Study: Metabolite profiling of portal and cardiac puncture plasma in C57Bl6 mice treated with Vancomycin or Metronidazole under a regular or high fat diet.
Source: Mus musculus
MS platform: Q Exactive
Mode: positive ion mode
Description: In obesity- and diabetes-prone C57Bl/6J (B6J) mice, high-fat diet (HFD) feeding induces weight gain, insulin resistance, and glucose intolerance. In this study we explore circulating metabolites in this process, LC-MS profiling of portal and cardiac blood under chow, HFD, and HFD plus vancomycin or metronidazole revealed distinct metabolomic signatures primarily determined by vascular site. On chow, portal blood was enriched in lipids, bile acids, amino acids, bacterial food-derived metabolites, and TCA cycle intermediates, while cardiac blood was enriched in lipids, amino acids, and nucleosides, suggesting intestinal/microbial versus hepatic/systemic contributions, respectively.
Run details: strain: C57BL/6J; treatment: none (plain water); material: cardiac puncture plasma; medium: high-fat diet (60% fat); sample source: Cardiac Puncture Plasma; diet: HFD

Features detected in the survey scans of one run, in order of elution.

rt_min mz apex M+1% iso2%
6.95 100.111 2.2e5 - -
6.95 229.200 2.1e5 - -
6.95 276.124 1.9e5 - -
6.95 231.168 1.8e5 - -
6.96 391.281 2.6e5 - -
6.96 100.075 2.1e5 - -
6.96 119.048 1.7e5 - -
6.96 136.075 2.0e6 9 -
6.96 608.381 5.1e5 - -
6.96 221.090 2.4e5 - -
6.96 261.129 2.3e5 - -
6.96 147.043 2.1e5 - -
6.97 226.043 1.3e6 11 -
6.97 234.156 1.3e6 14 -
6.97 154.122 4.8e5 - -
6.97 123.043 3.3e5 - -
6.97 74.060 2.3e5 - -
6.97 365.276 8.3e5 - -
6.97 274.095 3.4e5 - -
6.97 187.021 2.5e5 - -
6.97 114.091 2.1e5 - -
6.97 160.149 1.7e5 - -
6.97 399.243 1.7e5 - -
6.98 150.127 1.6e6 19 -
6.98 396.184 2.1e5 - -
6.98 429.097 1.9e5 - -
6.98 609.383 1.9e5 - -
6.98 187.125 1.8e5 - -
6.98 128.070 1.8e5 - -
6.98 362.017 2.3e5 - -
6.99 697.355 7.4e5 - -
6.99 613.335 2.8e5 - -
6.99 209.104 3.3e5 - -
6.99 73.084 2.6e5 - -
6.99 640.607 1.8e5 - -
6.99 355.719 2.5e5 - -
7.00 692.399 9.5e5 - -
7.00 698.357 2.9e5 - -
7.00 160.151 1.6e5 - -
7.01 355.217 5.3e5 - -
